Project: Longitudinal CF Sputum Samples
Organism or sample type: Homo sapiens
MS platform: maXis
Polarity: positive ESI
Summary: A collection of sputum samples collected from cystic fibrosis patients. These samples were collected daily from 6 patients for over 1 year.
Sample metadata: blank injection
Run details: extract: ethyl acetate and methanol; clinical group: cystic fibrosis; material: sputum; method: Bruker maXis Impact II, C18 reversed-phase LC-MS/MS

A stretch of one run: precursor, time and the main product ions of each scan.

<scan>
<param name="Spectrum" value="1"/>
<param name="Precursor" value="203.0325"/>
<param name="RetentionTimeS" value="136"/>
<mzs>195.990 191.032 184.137 181.010 180.019 178.982 177.992 176.003 162.008 161.980 145.048 143.995 119.950 84.961</mzs>
<intensities>9 10 11 17 100 16 18 11 39 9 14 24 11 16</intensities>
</scan>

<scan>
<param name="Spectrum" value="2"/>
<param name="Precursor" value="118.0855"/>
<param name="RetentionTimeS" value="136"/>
<mzs>118.085 116.016 113.985 109.038 108.019 104.034 104.016 103.956 102.062 99.043 97.025</mzs>
<intensities>100 6 3 5 6 5 5 5 5 4 3</intensities>
</scan>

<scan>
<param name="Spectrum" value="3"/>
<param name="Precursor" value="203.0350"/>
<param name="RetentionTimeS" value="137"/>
<mzs>195.989 182.024 180.018 179.973 179.018 178.980 169.902 163.055 162.007 148.015 143.998 109.032 105.923 84.959</mzs>
<intensities>17 12 51 11 15 28 15 20 100 13 58 15 13 26</intensities>
</scan>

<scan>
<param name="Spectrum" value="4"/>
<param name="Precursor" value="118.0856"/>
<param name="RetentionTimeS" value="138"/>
<mzs>118.085 106.032 106.018 104.038 97.007 76.039 75.054</mzs>
<intensities>100 9 4 3 6 4 8</intensities>
</scan>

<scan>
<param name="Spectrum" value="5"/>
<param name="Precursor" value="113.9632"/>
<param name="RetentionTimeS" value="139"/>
<mzs>113.962 97.067 90.946 90.007 87.005</mzs>
<intensities>100 9 16 11 7</intensities>
</scan>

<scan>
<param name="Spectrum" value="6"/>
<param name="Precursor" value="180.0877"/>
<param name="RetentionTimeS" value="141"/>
<mzs>175.036 163.054 162.089 158.997 152.013 146.045 145.026 143.980 127.035 121.035 120.076 102.014 80.946 80.050</mzs>
<intensities>40 100 64 51 53 53 78 51 58 60 47 62 38 44</intensities>
</scan>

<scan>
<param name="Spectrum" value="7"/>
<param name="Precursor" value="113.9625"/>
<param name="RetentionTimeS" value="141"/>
<mzs>113.962 100.940 99.025 96.075 90.943 89.965 86.050</mzs>
<intensities>100 9 20 19 32 15 14</intensities>
</scan>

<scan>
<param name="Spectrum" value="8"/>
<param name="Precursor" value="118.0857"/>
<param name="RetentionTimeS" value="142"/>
<mzs>118.087 116.044 116.023 115.040 114.032 113.960 108.015 105.014 104.015 102.052 102.033 96.008 95.034 95.009</mzs>
<intensities>100 9 5 4 5 8 17 4 6 5 7 16 7 4</intensities>
</scan>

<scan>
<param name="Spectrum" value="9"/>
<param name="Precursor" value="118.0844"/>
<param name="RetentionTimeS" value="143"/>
<mzs>118.086 114.019 113.964 112.976 107.019 106.035 104.034 101.951 96.009 95.032 76.039</mzs>
<intensities>100 7 4 5 6 6 14 6 12 5 6</intensities>
</scan>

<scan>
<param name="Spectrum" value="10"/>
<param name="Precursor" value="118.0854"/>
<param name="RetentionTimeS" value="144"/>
<mzs>118.085 113.962 109.038 106.029 104.033 95.033 94.939 76.039 75.053</mzs>
<intensities>100 7 8 6 7 12 5 11 5</intensities>
</scan>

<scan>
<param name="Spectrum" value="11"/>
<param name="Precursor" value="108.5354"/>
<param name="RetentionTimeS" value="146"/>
<mzs>106.029 99.011 97.029 96.009 95.010 88.025 86.999 81.037</mzs>
<intensities>54 66 72 100 44 37 36 24</intensities>
</scan>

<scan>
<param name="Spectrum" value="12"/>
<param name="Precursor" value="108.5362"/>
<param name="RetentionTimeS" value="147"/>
<mzs>107.020 106.035 105.014 98.012 97.030 97.014 96.006 88.023 87.002 86.007</mzs>
<intensities>33 86 23 34 35 52 100 34 67 36</intensities>
</scan>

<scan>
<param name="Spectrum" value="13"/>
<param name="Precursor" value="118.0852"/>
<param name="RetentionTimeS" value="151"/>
<mzs>118.086 115.854 114.034 109.028 106.036 105.013 102.053 99.040 97.029 95.996 95.010 89.963 81.027 76.040</mzs>
<intensities>100 6 7 5 5 15 8 5 8 7 5 5 6 6</intensities>
</scan>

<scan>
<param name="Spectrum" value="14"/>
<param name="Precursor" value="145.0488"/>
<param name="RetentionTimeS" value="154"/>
<mzs>145.047 127.041 124.016 122.017 121.963 116.990 115.041 113.027 102.969 100.075 99.042 97.027 85.026 84.955</mzs>
<intensities>100 26 10 12 21 14 9 10 13 16 14 19 9 10</intensities>
</scan>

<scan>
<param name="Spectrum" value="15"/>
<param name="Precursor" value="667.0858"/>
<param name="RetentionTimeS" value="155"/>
<mzs>623.028 622.992 622.031 621.957 592.487 540.014 539.955 486.787 463.079 420.911 418.901 393.977 331.952 232.976</mzs>
<intensities>15 6 100 13 6 8 6 7 6 7 6 6 8 6</intensities>
</scan>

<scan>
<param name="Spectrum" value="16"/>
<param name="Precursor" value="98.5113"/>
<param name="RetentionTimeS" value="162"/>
<mzs>96.009 88.077 88.020 87.004</mzs>
<intensities>100 22 25 61</intensities>
</scan>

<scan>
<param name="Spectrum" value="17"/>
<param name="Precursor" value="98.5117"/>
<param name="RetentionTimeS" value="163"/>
<mzs>96.007 87.006</mzs>
<intensities>89 100</intensities>
</scan>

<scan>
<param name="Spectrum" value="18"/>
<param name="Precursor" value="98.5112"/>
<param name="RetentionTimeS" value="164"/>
<mzs>96.008 88.084 88.023 87.002</mzs>
<intensities>100 12 31 61</intensities>
</scan>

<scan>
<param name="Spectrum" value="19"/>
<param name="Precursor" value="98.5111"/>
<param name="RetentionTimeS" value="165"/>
<mzs>96.007 88.022 87.002 77.997</mzs>
<intensities>100 25 32 8</intensities>
</scan>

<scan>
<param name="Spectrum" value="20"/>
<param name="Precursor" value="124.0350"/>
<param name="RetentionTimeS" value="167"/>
<mzs>124.036 113.969 112.038 111.024 109.038 106.994 97.989 95.046</mzs>
<intensities>100 17 10 6 8 10 8 14</intensities>
</scan>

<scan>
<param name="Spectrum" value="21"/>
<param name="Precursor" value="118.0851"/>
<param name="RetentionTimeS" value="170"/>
<mzs>118.086 107.018 106.034 76.038</mzs>
<intensities>100 6 3 4</intensities>
</scan>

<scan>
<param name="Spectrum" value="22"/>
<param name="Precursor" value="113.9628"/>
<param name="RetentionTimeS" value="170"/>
<mzs>113.964 100.943 100.032 99.026 97.029 90.946 88.039 85.053</mzs>
<intensities>100 6 8 12 9 5 7 11</intensities>
</scan>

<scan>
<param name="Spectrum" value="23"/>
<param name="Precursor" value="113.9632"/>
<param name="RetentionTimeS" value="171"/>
<mzs>113.965 100.944 100.926 90.952 86.058</mzs>
<intensities>100 28 29 37 29</intensities>
</scan>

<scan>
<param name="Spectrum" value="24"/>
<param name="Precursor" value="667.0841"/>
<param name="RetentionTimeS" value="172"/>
<mzs>623.036 622.026 586.973 565.489 540.755 501.816 477.978 430.091 415.991 407.871 393.967 316.856 304.846 287.948</mzs>
<intensities>29 100 6 8 7 7 18 7 7 12 9 7 6 12</intensities>
</scan>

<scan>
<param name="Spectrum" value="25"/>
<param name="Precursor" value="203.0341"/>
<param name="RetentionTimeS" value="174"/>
<mzs>184.962 180.017 179.920 179.014 163.063 162.999 162.006 158.006 143.995 142.970 135.065 130.007 125.096 84.959</mzs>
<intensities>13 58 10 13 16 14 100 12 10 10 10 14 17 35</intensities>
</scan>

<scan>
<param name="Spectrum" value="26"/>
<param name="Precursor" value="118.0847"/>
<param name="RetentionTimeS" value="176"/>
<mzs>118.086 116.003 115.021 114.954 113.962 108.021</mzs>
<intensities>100 6 7 4 8 11</intensities>
</scan>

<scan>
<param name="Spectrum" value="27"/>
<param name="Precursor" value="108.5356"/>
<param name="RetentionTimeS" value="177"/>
<mzs>106.034 105.014 104.019 103.997 98.011 97.027 96.010 89.966 87.004 86.006 81.059</mzs>
<intensities>43 20 19 22 15 34 100 20 83 27 15</intensities>
</scan>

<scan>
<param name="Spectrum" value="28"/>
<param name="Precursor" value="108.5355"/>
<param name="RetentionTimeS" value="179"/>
<mzs>106.032 98.021 98.012 97.029 96.008 95.031 95.010 88.020 88.003 87.003</mzs>
<intensities>39 9 9 22 75 15 12 13 12 100</intensities>
</scan>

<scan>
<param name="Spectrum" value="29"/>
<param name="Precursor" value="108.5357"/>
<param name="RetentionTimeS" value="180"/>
<mzs>106.031 105.015 102.936 98.013 97.985 97.029 96.007 88.951 87.000 81.034</mzs>
<intensities>100 20 19 21 13 28 46 14 69 24</intensities>
</scan>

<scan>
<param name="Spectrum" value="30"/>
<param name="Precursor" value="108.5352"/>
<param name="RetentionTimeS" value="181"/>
<mzs>106.032 105.026 105.011 98.009 97.991 96.110 96.010 95.010 87.005 86.007</mzs>
<intensities>19 27 22 35 13 9 33 38 100 19</intensities>
</scan>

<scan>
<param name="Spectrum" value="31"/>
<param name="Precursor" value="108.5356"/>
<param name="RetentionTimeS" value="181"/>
<mzs>106.035 104.018 98.014 97.028 96.998 96.009 88.024 87.003 86.010</mzs>
<intensities>33 20 39 61 22 100 34 60 31</intensities>
</scan>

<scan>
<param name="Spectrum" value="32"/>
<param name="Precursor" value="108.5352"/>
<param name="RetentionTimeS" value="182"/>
<mzs>106.034 106.000 105.024 97.028 96.007 93.044 90.906 86.998 79.017</mzs>
<intensities>45 25 36 52 100 19 23 82 25</intensities>
</scan>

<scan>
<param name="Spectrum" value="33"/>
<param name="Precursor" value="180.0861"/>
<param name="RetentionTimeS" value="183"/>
<mzs>163.059 162.091 161.044 158.008 156.967 145.053 143.068 139.968 134.011 127.036 121.036 117.045 112.071 111.968</mzs>
<intensities>100 98 24 20 24 25 27 22 25 37 23 21 23 25</intensities>
</scan>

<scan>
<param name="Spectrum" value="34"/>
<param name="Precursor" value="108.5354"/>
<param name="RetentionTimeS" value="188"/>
<mzs>106.028 98.013 97.057 97.029 96.894 96.009 92.962 89.963 88.023 87.004 77.990</mzs>
<intensities>15 34 31 59 15 100 15 16 46 14 21</intensities>
</scan>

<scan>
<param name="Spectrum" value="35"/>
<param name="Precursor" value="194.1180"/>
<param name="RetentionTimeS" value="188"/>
<mzs>194.115 191.035 176.104 171.948 170.964 154.939 154.059 152.981 152.105 135.044 110.972 105.030 96.054</mzs>
<intensities>100 10 8 8 6 12 7 14 8 39 11 11 9</intensities>
</scan>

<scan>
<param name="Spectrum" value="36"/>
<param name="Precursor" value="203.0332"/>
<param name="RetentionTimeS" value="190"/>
<mzs>191.067 189.116 189.009 180.013 178.973 177.983 163.057 162.010 145.043 143.995 135.973 116.009 102.970 84.960</mzs>
<intensities>12 14 13 50 20 16 15 100 25 40 14 16 18 12</intensities>
</scan>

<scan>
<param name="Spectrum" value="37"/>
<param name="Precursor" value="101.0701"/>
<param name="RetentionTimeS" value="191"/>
<mzs>101.069 97.027 90.947 88.020 83.057 78.999 78.911</mzs>
<intensities>100 38 11 34 18 5 11</intensities>
</scan>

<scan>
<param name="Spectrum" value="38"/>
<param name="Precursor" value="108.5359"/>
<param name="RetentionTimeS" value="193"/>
<mzs>106.029 96.008 87.100 87.006 86.982</mzs>
<intensities>18 19 16 100 22</intensities>
</scan>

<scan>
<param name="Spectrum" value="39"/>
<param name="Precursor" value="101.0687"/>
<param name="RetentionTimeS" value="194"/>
<mzs>101.070 97.025 97.006 90.946 88.022</mzs>
<intensities>100 43 7 10 23</intensities>
</scan>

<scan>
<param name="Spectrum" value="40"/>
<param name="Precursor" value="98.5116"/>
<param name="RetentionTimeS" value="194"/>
<mzs>96.007 91.881 88.033 87.001 78.996</mzs>
<intensities>23 18 30 100 17</intensities>
</scan>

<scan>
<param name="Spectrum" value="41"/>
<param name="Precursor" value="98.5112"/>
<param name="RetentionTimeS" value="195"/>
<mzs>96.008 90.948 87.120 87.005 86.967</mzs>
<intensities>65 15 7 100 8</intensities>
</scan>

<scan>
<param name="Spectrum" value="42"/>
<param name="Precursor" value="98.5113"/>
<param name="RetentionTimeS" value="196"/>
<mzs>96.009 87.004 86.006 80.996 74.927</mzs>
<intensities>100 62 19 16 15</intensities>
</scan>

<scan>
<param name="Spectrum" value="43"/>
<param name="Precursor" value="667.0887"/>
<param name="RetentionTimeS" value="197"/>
<mzs>624.653 623.098 623.030 622.035 596.896 568.838 512.103 483.932 476.993 457.724 446.886 399.291 366.913 348.821</mzs>
<intensities>8 8 11 100 9 8 7 8 10 10 7 8 9 7</intensities>
</scan>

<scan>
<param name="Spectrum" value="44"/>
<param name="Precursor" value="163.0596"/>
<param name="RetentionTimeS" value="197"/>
<mzs>163.060 160.042 151.997 146.048 145.047 144.993 140.028 131.013 127.036 117.053 115.039 101.030 99.040 85.027</mzs>
<intensities>77 11 11 12 45 12 28 11 50 100 28 10 33 46</intensities>
</scan>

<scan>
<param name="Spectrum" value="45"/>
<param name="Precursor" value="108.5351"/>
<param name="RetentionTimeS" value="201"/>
<mzs>106.033 105.011 97.028 96.007 87.005 81.047</mzs>
<intensities>94 30 70 100 54 23</intensities>
</scan>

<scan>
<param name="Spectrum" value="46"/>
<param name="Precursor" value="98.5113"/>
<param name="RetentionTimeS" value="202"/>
<mzs>96.010 88.025 87.005 79.018</mzs>
<intensities>67 66 100 29</intensities>
</scan>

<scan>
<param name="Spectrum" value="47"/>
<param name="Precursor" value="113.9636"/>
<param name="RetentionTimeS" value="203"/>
<mzs>113.963 100.937 96.044 90.945</mzs>
<intensities>100 17 14 46</intensities>
</scan>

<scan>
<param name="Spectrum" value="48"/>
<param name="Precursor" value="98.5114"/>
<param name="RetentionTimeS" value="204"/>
<mzs>96.008 90.939 88.023 87.068 87.002 86.005</mzs>
<intensities>100 13 31 37 49 98</intensities>
</scan>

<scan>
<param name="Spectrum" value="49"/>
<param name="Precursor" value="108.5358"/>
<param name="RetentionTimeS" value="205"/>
<mzs>106.030 99.949 97.026 96.009 87.003 86.005</mzs>
<intensities>57 13 49 100 47 14</intensities>
</scan>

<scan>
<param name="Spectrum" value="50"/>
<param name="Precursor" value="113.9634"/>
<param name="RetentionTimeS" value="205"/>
<mzs>113.963 110.005 108.956 104.010 97.030 92.952 91.935 90.946 90.919 86.057</mzs>
<intensities>100 18 21 20 18 10 14 22 14 11</intensities>
</scan>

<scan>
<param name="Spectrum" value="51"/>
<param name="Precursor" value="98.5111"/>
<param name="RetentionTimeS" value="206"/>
<mzs>97.007 96.007 88.017 87.003</mzs>
<intensities>19 100 26 38</intensities>
</scan>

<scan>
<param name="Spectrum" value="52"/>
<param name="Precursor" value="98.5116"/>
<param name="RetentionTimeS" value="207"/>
<mzs>96.010 88.025 87.003</mzs>
<intensities>100 21 73</intensities>
</scan>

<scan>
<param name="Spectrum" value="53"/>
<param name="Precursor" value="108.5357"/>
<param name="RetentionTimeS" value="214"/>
<mzs>106.033 105.022 104.022 97.027 96.010 87.005 86.004 81.030 80.050</mzs>
<intensities>63 24 20 49 100 76 37 23 24</intensities>
</scan>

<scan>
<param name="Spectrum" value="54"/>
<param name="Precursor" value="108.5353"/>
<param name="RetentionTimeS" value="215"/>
<mzs>106.033 105.011 98.012 97.995 97.115 97.030 96.009 87.005 86.006 77.996</mzs>
<intensities>54 28 26 25 34 47 54 100 25 22</intensities>
</scan>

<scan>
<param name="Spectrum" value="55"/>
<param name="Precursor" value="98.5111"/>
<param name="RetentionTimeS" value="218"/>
<mzs>96.010 90.945 88.023 87.003 86.005 81.036 79.021</mzs>
<intensities>55 14 23 100 14 10 15</intensities>
</scan>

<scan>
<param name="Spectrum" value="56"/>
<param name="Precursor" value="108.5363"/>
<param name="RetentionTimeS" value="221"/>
<mzs>106.032 98.029 98.014 97.029 96.034 96.010 95.007 87.096 87.006 86.005 81.032</mzs>
<intensities>98 26 30 100 38 91 16 14 46 43 14</intensities>
</scan>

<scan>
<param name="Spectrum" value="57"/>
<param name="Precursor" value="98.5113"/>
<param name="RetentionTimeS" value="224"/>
<mzs>96.008 90.946 88.021 87.004</mzs>
<intensities>100 11 14 94</intensities>
</scan>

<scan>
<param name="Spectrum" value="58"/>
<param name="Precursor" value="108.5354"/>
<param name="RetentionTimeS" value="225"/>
<mzs>106.033 104.018 98.012 97.990 97.030 96.006 95.014 94.008 91.021 87.003 86.006 81.033</mzs>
<intensities>40 12 12 9 25 26 15 14 12 100 13 32</intensities>
</scan>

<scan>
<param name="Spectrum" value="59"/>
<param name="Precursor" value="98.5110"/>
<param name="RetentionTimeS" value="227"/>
<mzs>96.053 96.005 88.021 87.996 87.003</mzs>
<intensities>14 64 48 19 100</intensities>
</scan>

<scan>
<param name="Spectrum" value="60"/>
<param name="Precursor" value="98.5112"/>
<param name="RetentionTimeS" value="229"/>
<mzs>97.007 96.080 96.009 95.978 88.014 87.004</mzs>
<intensities>14 12 100 21 19 64</intensities>
</scan>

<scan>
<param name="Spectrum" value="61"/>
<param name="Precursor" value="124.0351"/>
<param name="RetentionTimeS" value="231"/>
<mzs>124.036 113.962 108.045 100.955 91.025 88.015</mzs>
<intensities>100 9 11 8 12 8</intensities>
</scan>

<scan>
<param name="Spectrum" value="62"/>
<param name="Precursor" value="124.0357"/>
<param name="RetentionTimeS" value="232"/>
<mzs>124.037 119.042 113.955 113.020 111.015 106.991 102.021 100.030 95.045</mzs>
<intensities>100 15 9 26 6 8 9 13 9</intensities>
</scan>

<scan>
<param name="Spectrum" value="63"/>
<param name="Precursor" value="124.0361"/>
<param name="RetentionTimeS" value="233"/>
<mzs>124.036 121.045 113.959 112.995 109.022 102.024 97.991 96.982 84.960</mzs>
<intensities>100 9 10 12 4 20 14 9 14</intensities>
</scan>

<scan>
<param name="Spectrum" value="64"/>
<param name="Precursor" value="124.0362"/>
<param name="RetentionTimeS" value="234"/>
<mzs>124.037 118.975 113.032 95.050 81.029 79.001</mzs>
<intensities>100 9 21 18 15 18</intensities>
</scan>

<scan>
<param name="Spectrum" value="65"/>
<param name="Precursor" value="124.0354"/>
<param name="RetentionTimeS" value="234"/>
<mzs>124.038 100.024 96.068 90.948</mzs>
<intensities>100 9 9 10</intensities>
</scan>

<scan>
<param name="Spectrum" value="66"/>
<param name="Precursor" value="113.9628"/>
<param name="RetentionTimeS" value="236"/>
<mzs>113.963 104.014 103.028 100.005 99.023 90.948 85.028 82.018</mzs>
<intensities>100 14 12 26 7 8 16 8</intensities>
</scan>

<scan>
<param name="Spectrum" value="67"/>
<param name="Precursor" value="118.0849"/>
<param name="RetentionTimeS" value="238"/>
<mzs>118.085 116.002 108.010 107.013 106.031 104.033 102.051 99.043 97.017 78.985 76.053</mzs>
<intensities>100 6 11 9 20 14 12 15 7 4 5</intensities>
</scan>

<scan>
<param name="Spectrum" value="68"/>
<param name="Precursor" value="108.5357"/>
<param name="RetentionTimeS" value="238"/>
<mzs>106.033 106.013 96.009 95.011 87.005</mzs>
<intensities>100 27 31 20 26</intensities>
</scan>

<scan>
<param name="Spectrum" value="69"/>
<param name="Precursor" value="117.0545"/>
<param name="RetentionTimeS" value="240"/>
<mzs>117.052 114.958 108.958 106.024 99.038 98.094 92.942 75.054 75.019</mzs>
<intensities>100 11 9 16 25 5 6 12 7</intensities>
</scan>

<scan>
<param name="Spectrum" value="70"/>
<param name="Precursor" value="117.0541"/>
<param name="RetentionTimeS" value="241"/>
<mzs>117.057 113.043 106.031 104.035 99.040 97.990</mzs>
<intensities>100 22 15 26 45 16</intensities>
</scan>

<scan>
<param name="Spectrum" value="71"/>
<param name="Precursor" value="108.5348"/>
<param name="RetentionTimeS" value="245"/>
<mzs>107.007 106.034 97.028 97.011 96.008 95.008 87.004 86.007</mzs>
<intensities>29 100 71 25 30 25 96 27</intensities>
</scan>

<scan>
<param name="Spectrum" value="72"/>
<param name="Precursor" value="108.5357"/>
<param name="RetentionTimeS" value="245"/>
<mzs>106.032 98.023 97.030 96.994 96.008 95.013 87.003 81.013</mzs>
<intensities>73 36 100 28 36 78 84 32</intensities>
</scan>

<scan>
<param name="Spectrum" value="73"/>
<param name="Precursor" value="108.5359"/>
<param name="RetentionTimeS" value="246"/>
<mzs>105.016 100.124 98.012 97.986 97.029 97.015 96.011 95.993 87.003 86.002 81.026</mzs>
<intensities>41 12 29 24 60 39 60 31 100 34 24</intensities>
</scan>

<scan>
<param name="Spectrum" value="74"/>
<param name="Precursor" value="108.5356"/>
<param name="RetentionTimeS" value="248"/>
<mzs>107.019 106.031 97.028 96.010 87.007 86.009 83.053 81.033</mzs>
<intensities>31 86 50 100 97 21 20 45</intensities>
</scan>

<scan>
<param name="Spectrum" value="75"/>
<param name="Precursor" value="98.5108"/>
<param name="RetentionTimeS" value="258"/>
<mzs>96.008 95.132 95.000 90.947 88.014 87.005</mzs>
<intensities>92 11 16 14 21 100</intensities>
</scan>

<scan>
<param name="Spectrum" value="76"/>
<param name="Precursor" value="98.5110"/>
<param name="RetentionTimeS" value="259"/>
<mzs>96.010 90.947 88.023 87.073 87.003 78.008</mzs>
<intensities>97 21 100 32 42 30</intensities>
</scan>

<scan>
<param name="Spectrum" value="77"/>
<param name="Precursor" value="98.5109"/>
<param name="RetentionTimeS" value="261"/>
<mzs>96.009 87.004 86.992 81.958</mzs>
<intensities>100 41 26 9</intensities>
</scan>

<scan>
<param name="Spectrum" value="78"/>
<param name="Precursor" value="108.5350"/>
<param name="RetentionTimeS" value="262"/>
<mzs>106.117 98.011 96.009 95.011 87.000</mzs>
<intensities>23 46 42 37 100</intensities>
</scan>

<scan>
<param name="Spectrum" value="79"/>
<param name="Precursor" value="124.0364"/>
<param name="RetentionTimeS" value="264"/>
<mzs>124.035 119.994 100.032 88.023</mzs>
<intensities>100 6 8 14</intensities>
</scan>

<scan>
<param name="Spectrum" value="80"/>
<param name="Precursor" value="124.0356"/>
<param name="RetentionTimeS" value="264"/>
<mzs>124.036 119.998 113.964 112.036 106.032 99.943 90.946</mzs>
<intensities>100 8 17 15 14 8 11</intensities>
</scan>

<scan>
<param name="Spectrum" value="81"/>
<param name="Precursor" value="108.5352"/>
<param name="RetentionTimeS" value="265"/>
<mzs>106.033 105.007 98.030 97.030 96.009 88.023 87.004 86.005</mzs>
<intensities>54 20 16 46 100 23 32 25</intensities>
</scan>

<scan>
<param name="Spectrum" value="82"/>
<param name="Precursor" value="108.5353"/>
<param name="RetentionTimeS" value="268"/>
<mzs>106.035 98.011 97.026 96.008 89.103 86.007 81.026</mzs>
<intensities>100 63 67 46 43 99 44</intensities>
</scan>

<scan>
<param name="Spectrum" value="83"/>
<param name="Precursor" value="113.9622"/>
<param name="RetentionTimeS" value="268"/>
<mzs>113.963 111.022 108.956 106.003 97.028 90.944 87.003 85.023</mzs>
<intensities>100 15 34 22 28 12 16 16</intensities>
</scan>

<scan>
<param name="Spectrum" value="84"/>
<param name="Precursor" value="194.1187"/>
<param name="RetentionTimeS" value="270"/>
<mzs>194.115 187.999 179.080 172.005 168.962 165.089 165.007 149.093 141.967 139.052 135.041 134.074 133.968 133.024</mzs>
<intensities>100 11 7 5 10 8 8 8 10 7 21 7 7 6</intensities>
</scan>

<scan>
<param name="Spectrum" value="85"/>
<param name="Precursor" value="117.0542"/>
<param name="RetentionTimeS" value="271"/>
<mzs>117.055 114.953 104.039 100.045 99.042 88.022 75.057</mzs>
<intensities>100 9 12 13 41 5 22</intensities>
</scan>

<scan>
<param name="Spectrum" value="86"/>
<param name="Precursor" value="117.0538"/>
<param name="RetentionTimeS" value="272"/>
<mzs>117.056 99.048 98.956 98.022 97.996 90.949 86.022 81.028 76.039</mzs>
<intensities>100 18 12 11 13 13 16 15 11</intensities>
</scan>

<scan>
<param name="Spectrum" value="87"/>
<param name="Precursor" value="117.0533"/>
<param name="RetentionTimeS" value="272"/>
<mzs>117.054 113.964 107.010 106.017 99.041 97.989 76.038 75.052</mzs>
<intensities>100 8 8 9 16 12 14 11</intensities>
</scan>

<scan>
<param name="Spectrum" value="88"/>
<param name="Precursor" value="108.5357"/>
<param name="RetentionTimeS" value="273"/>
<mzs>106.032 104.019 97.012 96.008 95.012 90.950 87.004 86.007 81.034</mzs>
<intensities>100 21 12 69 14 14 38 22 16</intensities>
</scan>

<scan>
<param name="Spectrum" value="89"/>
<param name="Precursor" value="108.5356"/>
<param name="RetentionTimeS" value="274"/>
<mzs>106.032 99.949 98.014 97.028 96.007 95.005 88.023 87.003 86.006</mzs>
<intensities>82 16 34 86 100 25 83 38 21</intensities>
</scan>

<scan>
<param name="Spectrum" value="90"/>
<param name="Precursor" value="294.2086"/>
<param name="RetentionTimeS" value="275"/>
<mzs>294.210 284.931 277.196 267.176 265.073 252.037 231.021 221.117 219.093 203.105 202.870 165.056 137.062 101.054</mzs>
<intensities>40 11 11 12 11 9 13 100 12 28 9 18 11 9</intensities>
</scan>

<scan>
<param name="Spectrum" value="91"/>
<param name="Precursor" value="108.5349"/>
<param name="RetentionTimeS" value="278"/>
<mzs>96.008 90.902 86.999 81.033</mzs>
<intensities>93 39 100 39</intensities>
</scan>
